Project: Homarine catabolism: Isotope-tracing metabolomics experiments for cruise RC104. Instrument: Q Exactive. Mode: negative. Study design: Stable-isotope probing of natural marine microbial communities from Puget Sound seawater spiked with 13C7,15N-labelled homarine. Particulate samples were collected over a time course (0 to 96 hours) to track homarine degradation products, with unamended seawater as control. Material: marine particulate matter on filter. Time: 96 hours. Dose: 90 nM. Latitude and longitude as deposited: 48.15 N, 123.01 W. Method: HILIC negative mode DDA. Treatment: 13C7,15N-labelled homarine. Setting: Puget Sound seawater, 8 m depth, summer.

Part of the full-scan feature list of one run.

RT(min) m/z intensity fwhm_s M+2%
6.15 92.0492 7.5e4 32 -
6.15 143.0626 2.0e4 28 -
6.15 103.0387 1.9e4 45 -
6.15 194.0300 1.5e4 29 -
6.17 91.0288 6.0e4 9 -
6.17 96.9752 4.5e4 22 -
6.17 167.0339 3.9e4 36 -
6.19 143.0564 4.1e4 12 -
6.19 165.0740 3.5e4 27 -
6.21 61.0362 3.3e4 22 -
6.21 98.9654 2.8e4 19 -
6.21 79.9560 2.7e4 25 -
6.21 121.0506 2.4e4 10 -
6.21 61.9838 1.6e4 13 -
6.24 91.0287 1.0e5 8 -
6.24 132.0554 8.4e4 8 -
6.24 145.0508 5.4e4 12 -
6.24 92.0240 5.1e4 14 -
6.24 123.0551 3.9e4 12 -
6.24 122.0347 3.1e4 9 -
6.24 130.0398 3.1e4 8 -
6.24 96.0553 3.1e4 9 -
6.24 118.0397 3.1e4 8 -
6.24 157.0507 2.6e4 21 -
6.24 131.0351 2.4e4 11 -
6.24 76.9867 2.3e4 22 -
6.24 159.0658 2.3e4 32 -
6.24 144.0556 2.1e4 11 -
6.24 171.0664 2.0e4 21 -
6.24 113.0343 1.6e4 11 -
6.24 112.0390 1.5e4 67 -
6.26 180.0706 1.7e4 28 -
6.26 171.1016 1.6e4 124 -
6.28 110.0234 2.1e4 20 -
6.28 172.1209 1.8e4 32 -
6.31 329.0204 2.5e4 34 -
6.33 339.0498 5.4e4 22 -
6.33 143.1065 5.3e4 113 -
6.33 211.2786 4.4e4 24 -
6.33 305.0362 1.7e4 29 -
